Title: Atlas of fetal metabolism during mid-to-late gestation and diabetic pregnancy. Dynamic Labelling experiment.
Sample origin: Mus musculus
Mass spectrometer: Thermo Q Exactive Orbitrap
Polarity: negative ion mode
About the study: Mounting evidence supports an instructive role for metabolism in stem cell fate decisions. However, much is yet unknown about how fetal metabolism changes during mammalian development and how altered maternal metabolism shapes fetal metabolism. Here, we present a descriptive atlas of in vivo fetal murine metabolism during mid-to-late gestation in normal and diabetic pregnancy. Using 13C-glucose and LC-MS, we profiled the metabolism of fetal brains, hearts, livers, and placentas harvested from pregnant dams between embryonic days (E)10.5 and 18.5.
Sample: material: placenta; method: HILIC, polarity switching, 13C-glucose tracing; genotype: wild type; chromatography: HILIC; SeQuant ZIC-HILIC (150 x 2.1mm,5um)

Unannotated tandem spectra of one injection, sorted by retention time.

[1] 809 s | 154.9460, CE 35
76.969 : 9,
154.946 : 999

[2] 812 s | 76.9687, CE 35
59.966 : 9,
76.969 : 999

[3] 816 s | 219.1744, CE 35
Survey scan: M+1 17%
59.083 : 6,
78.958 : 20,
219.174 : 999

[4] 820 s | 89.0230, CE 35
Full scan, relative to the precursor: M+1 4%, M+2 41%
64.920 : 27,
71.012 : 55,
73.010 : 33,
89.023 : 999

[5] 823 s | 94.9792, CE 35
76.969 : 999,
94.979 : 528

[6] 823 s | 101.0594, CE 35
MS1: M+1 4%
56.994 : 57,
60.992 : 34,
85.619 : 11,
101.059 : 999

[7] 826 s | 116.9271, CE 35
60.992 : 12,
72.968 : 6,
73.028 : 36,
99.007 : 7,
99.924 : 204,
116.927 : 999

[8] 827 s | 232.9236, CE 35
214.912 : 999,
232.924 : 681

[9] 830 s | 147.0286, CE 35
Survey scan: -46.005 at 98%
52.050 : 172,
70.042 : 158,
85.028 : 525,
87.007 : 615,
129.018 : 275,
147.028 : 999

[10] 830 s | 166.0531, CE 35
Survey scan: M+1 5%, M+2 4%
79.956 : 353,
80.964 : 30,
166.053 : 999

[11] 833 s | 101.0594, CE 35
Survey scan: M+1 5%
50.954 : 895,
51.543 : 944,
58.489 : 999,
62.692 : 928

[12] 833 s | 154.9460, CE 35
76.969 : 11,
136.935 : 6,
154.946 : 999

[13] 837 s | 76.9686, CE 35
59.966 : 7,
76.969 : 999

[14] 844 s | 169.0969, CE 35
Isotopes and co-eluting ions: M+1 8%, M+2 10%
71.013 : 45,
100.938 : 32,
104.027 : 31,
125.096 : 73,
151.112 : 28,
169.097 : 999

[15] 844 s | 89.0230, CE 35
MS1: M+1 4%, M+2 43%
51.069 : 23,
56.954 : 24,
59.012 : 30,
71.012 : 30,
89.023 : 999

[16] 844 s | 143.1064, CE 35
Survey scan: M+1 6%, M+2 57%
67.905 : 26,
79.940 : 28,
86.994 : 30,
91.878 : 35,
99.044 : 41,
143.106 : 999

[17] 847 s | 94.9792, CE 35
76.969 : 999,
94.979 : 519

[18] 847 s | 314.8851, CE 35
129.174 : 29,
134.158 : 33,
274.893 : 118,
296.841 : 37,
296.875 : 999,
296.906 : 67,
314.885 : 986

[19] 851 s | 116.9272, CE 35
60.992 : 16,
72.968 : 5,
73.028 : 51,
94.979 : 6,
99.008 : 8,
99.924 : 220,
116.927 : 999

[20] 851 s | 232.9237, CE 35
214.912 : 999,
232.924 : 707

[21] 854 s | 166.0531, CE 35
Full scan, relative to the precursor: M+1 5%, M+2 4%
79.956 : 352,
80.964 : 26,
166.053 : 999

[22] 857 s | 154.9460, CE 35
76.969 : 11,
136.935 : 8,
154.946 : 999

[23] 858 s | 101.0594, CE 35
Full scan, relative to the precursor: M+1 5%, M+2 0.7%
53.911 : 10,
56.994 : 77,
60.992 : 31,
71.012 : 18,
78.904 : 11,
92.922 : 12,
101.059 : 999

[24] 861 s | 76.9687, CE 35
59.966 : 8,
76.969 : 999

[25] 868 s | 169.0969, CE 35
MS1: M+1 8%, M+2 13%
71.013 : 35,
125.096 : 47,
169.097 : 999

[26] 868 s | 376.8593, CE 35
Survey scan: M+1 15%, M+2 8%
62.886 : 131,
74.100 : 152,
97.107 : 156,
166.053 : 217,
211.144 : 171,
215.981 : 163,
336.866 : 299,
358.850 : 214,
376.858 : 999

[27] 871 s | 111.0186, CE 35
54.971 : 178,
105.991 : 217,
111.019 : 999

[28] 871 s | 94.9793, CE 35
76.969 : 999,
94.979 : 549

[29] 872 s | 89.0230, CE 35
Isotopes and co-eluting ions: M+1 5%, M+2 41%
56.973 : 24,
61.019 : 23,
71.012 : 32,
87.007 : 27,
89.023 : 999

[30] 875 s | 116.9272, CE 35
59.995 : 6,
60.992 : 18,
64.948 : 5,
73.028 : 73,
76.969 : 12,
99.007 : 8,
99.924 : 190,
116.927 : 999

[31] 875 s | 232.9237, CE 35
214.912 : 999,
232.924 : 663

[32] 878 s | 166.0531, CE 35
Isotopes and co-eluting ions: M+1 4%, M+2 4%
79.956 : 330,
80.964 : 31,
166.053 : 999

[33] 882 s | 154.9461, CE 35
76.969 : 10,
154.946 : 999

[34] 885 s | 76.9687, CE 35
75.961 : 71,
76.969 : 999

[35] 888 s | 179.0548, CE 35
56.994 : 282,
71.012 : 324,
71.961 : 297,
78.931 : 280,
87.007 : 778,
122.967 : 427,
125.023 : 424,
134.972 : 999,
140.977 : 953,
161.044 : 746,
179.055 : 824

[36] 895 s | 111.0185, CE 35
53.054 : 187,
63.973 : 196,
88.014 : 211,
111.019 : 999

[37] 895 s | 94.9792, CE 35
76.969 : 999,
94.979 : 523

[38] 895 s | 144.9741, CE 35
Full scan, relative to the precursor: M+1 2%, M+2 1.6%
56.994 : 999,
60.992 : 135,
71.049 : 37,
80.010 : 131,
83.049 : 64,
98.100 : 36,
99.042 : 72,
100.984 : 286,
101.059 : 129,
103.050 : 33,
111.892 : 37,
112.024 : 38

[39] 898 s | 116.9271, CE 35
51.026 : 7,
60.992 : 40,
67.098 : 7,
73.028 : 103,
85.076 : 10,
99.924 : 189,
116.927 : 999

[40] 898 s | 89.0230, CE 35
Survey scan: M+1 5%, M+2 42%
52.499 : 25,
53.723 : 24,
58.245 : 29,
60.124 : 28,
68.852 : 34,
71.013 : 37,
89.023 : 999

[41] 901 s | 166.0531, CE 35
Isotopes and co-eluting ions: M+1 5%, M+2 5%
79.956 : 342,
80.964 : 32,
166.053 : 999

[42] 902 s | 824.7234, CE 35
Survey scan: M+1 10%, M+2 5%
85.058 : 135,
327.659 : 158,
450.343 : 177,
506.830 : 487,
612.794 : 999,
718.757 : 290

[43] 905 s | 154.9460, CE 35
59.023 : 5,
65.991 : 6,
76.969 : 10,
92.101 : 6,
154.946 : 999

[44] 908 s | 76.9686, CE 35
59.966 : 6,
76.969 : 999

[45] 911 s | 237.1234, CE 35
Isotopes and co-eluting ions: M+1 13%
59.935 : 27,
99.029 : 38,
112.153 : 31,
193.134 : 127,
237.124 : 999

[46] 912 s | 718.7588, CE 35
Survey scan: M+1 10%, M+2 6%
188.940 : 159,
189.149 : 135,
231.829 : 131,
360.012 : 187,
400.866 : 603,
506.831 : 999,
554.079 : 161,
604.628 : 173,
612.792 : 376

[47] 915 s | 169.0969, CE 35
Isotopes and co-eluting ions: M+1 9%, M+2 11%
50.042 : 24,
71.012 : 68,
125.096 : 114,
169.097 : 999

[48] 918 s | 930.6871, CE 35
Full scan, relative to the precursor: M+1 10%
73.041 : 126,
91.098 : 175,
167.812 : 162,
290.709 : 157,
605.040 : 175,
612.793 : 512,
718.759 : 999,
824.717 : 205

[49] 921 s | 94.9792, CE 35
76.969 : 999,
94.979 : 560

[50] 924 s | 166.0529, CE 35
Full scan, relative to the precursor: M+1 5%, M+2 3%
79.956 : 355,
80.964 : 26,
166.053 : 999

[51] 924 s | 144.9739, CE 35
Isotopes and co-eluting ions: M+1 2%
56.994 : 999,
60.992 : 169,
80.010 : 109,
83.049 : 37,
99.041 : 40,
100.984 : 277,
101.059 : 58,
118.039 : 25

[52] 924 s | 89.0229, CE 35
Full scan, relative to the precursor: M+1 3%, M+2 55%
60.976 : 34,
89.023 : 999

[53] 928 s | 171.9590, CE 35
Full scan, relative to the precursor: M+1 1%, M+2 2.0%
65.995 : 999,
86.867 : 56,
169.851 : 70

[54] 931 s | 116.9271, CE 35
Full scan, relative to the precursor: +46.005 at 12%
60.992 : 54,
73.028 : 227,
76.968 : 49,
99.008 : 40,
99.924 : 183,
116.927 : 999

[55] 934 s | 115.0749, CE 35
56.994 : 115,
59.984 : 449,
71.012 : 346,
71.049 : 170,
115.075 : 999

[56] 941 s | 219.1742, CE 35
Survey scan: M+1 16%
99.906 : 8,
102.933 : 7,
107.900 : 8,
130.860 : 9,
154.163 : 11,
171.162 : 8,
219.175 : 999

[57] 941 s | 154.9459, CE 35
59.043 : 16,
154.946 : 999

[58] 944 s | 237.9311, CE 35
66.932 : 438,
88.092 : 482,
188.938 : 999,
193.134 : 547

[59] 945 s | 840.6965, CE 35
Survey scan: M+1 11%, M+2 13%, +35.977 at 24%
59.332 : 320,
62.317 : 367,
70.477 : 355,
91.182 : 999,
97.407 : 400,
102.547 : 401,
191.899 : 448,
283.718 : 431,
421.327 : 548

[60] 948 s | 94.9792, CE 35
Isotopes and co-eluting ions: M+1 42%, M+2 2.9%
76.969 : 999,
94.979 : 531

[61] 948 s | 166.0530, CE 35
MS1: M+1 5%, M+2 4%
79.956 : 346,
80.964 : 23,
166.053 : 999

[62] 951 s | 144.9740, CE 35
56.994 : 999,
60.992 : 264,
80.010 : 106,
82.882 : 116,
83.049 : 151,
100.984 : 285,
101.059 : 414

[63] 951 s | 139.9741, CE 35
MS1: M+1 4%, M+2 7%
51.231 : 164,
60.992 : 438,
62.883 : 178,
63.048 : 180,
63.678 : 187,
64.150 : 211,
95.984 : 999,
112.585 : 216

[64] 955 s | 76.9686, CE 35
59.966 : 7,
76.969 : 999

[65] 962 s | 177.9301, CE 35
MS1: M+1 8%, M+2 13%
55.708 : 462,
59.373 : 423,
63.421 : 404,
67.579 : 438,
85.525 : 516,
91.186 : 999,
101.299 : 488,
101.891 : 579

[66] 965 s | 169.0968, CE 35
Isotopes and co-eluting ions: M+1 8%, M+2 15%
71.012 : 65,
125.004 : 39,
125.096 : 118,
169.097 : 999

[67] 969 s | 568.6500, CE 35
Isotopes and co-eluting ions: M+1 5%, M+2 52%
53.059 : 37,
56.939 : 39,
70.036 : 44,
138.957 : 52,
236.860 : 999,
249.279 : 44,
254.871 : 72,
374.772 : 282

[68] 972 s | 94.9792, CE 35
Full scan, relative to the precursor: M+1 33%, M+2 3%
76.969 : 999,
94.979 : 558

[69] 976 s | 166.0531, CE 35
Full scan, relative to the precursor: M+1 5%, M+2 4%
79.956 : 335,
80.964 : 29,
166.053 : 999

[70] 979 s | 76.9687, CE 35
58.971 : 7,
59.966 : 5,
76.969 : 999

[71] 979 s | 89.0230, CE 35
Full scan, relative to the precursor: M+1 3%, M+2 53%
71.012 : 43,
73.010 : 50,
87.007 : 35,
89.023 : 999

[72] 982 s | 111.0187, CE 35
51.294 : 180,
56.534 : 185,
57.386 : 165,
62.718 : 203,
66.698 : 254,
96.154 : 253,
107.012 : 206,
111.019 : 999

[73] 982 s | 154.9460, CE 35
65.056 : 6,
136.935 : 9,
136.947 : 12,
154.946 : 999

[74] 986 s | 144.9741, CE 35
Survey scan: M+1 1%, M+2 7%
56.994 : 999,
60.969 : 43,
60.992 : 245,
71.049 : 53,
80.010 : 165,
83.049 : 70,
100.984 : 251,
101.060 : 174

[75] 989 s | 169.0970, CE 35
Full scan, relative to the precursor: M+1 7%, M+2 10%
53.973 : 25,
71.012 : 58,
125.096 : 58,
169.097 : 999

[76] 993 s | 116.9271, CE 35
59.013 : 12,
60.992 : 163,
72.968 : 51,
73.028 : 108,
95.984 : 21,
99.924 : 221,
116.927 : 999

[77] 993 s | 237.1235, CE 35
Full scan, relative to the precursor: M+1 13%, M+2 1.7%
193.134 : 143,
237.124 : 999

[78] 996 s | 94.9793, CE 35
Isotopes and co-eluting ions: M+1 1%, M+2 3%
76.969 : 999,
94.979 : 633

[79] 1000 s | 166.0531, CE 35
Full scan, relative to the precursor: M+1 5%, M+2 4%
79.956 : 347,
80.964 : 27,
166.053 : 999

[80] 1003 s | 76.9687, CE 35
58.970 : 7,
59.966 : 6,
76.969 : 999

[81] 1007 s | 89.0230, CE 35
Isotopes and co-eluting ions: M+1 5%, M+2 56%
51.320 : 29,
54.269 : 31,
71.012 : 41,
74.585 : 33,
89.023 : 999

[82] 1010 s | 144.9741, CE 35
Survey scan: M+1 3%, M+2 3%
56.994 : 999,
60.992 : 164,
80.010 : 181,
83.049 : 149,
100.984 : 284,
101.059 : 196

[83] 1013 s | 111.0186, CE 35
53.285 : 213,
60.880 : 186,
60.997 : 164,
67.471 : 151,
69.967 : 174,
74.424 : 172,
82.541 : 157,
111.019 : 999

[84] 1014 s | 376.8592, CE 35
166.053 : 193,
288.210 : 122,
306.972 : 125,
336.866 : 295,
376.860 : 999

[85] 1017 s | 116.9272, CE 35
54.038 : 9,
60.992 : 73,
72.968 : 20,
73.028 : 79,
94.979 : 12,
95.984 : 15,
99.924 : 195,
104.028 : 12,
116.927 : 999

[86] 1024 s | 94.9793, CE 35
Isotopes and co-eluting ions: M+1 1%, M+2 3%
76.969 : 999,
94.979 : 559

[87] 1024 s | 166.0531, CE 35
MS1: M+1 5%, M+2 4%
79.956 : 363,
80.964 : 30,
166.053 : 999

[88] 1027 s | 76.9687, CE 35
58.971 : 8,
59.966 : 6,
76.969 : 999

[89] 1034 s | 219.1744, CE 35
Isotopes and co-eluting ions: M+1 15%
219.115 : 10,
219.174 : 999,
219.196 : 18

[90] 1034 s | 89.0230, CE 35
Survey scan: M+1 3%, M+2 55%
69.980 : 40,
82.990 : 47,
89.023 : 999

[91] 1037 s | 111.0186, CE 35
90.955 : 165,
111.019 : 999
